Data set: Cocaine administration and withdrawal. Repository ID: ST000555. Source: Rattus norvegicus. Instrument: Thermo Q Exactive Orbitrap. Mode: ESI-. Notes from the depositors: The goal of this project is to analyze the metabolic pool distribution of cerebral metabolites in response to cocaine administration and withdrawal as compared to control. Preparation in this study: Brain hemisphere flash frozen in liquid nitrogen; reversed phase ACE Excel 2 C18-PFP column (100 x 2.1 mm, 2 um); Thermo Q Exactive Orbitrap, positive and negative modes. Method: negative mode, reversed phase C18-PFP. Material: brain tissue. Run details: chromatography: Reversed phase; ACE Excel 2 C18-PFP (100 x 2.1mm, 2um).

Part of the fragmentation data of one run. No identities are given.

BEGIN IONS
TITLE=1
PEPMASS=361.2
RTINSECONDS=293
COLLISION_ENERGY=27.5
299.2 100
300.2 18
317.3 22
318.4 4
343.2 39
344.2 8
END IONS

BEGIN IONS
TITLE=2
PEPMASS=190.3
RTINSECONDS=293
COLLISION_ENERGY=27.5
189.4 13
190.2 100
END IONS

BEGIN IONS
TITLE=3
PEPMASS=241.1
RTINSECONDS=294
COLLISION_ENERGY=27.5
111.1 8
129.1 100
195.1 5
197.1 5
221.1 4
223.1 76
END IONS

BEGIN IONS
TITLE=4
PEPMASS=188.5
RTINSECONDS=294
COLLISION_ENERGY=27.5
126.9 1
143.1 1
154.8 1
161.0 1
163.2 1
169.1 7
170.2 2
188.4 100
END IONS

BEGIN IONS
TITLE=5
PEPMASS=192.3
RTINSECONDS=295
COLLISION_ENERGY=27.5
171.3 7
192.2 100
END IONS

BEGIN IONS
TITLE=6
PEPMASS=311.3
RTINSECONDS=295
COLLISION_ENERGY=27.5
139.0 4
171.1 7
193.1 3
210.9 3
293.2 100
294.1 16
END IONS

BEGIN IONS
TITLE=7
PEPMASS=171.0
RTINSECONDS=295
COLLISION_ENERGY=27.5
127.1 1
153.1 1
171.1 100
END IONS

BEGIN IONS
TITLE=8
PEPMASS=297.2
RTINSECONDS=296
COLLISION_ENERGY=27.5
151.1 100
225.1 39
253.3 3
END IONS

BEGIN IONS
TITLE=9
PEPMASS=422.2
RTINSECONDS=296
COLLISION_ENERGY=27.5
123.9 48
151.0 4
203.0 23
232.0 25
256.0 34
257.0 6
314.2 5
316.1 100
317.1 14
406.2 4
END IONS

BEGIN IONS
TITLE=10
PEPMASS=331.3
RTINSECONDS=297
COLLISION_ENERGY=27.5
273.1 4
313.2 100
314.3 26
331.2 6
END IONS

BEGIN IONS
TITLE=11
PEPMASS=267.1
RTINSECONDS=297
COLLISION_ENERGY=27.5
157.1 45
167.1 13
179.1 72
180.9 16
205.2 9
209.1 8
222.1 13
223.1 100
224.1 13
249.2 98
END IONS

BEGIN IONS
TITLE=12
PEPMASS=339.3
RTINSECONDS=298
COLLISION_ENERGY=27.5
183.0 8
221.2 9
237.0 6
265.1 96
266.1 6
277.3 100
278.4 20
295.2 8
321.3 51
322.3 7
END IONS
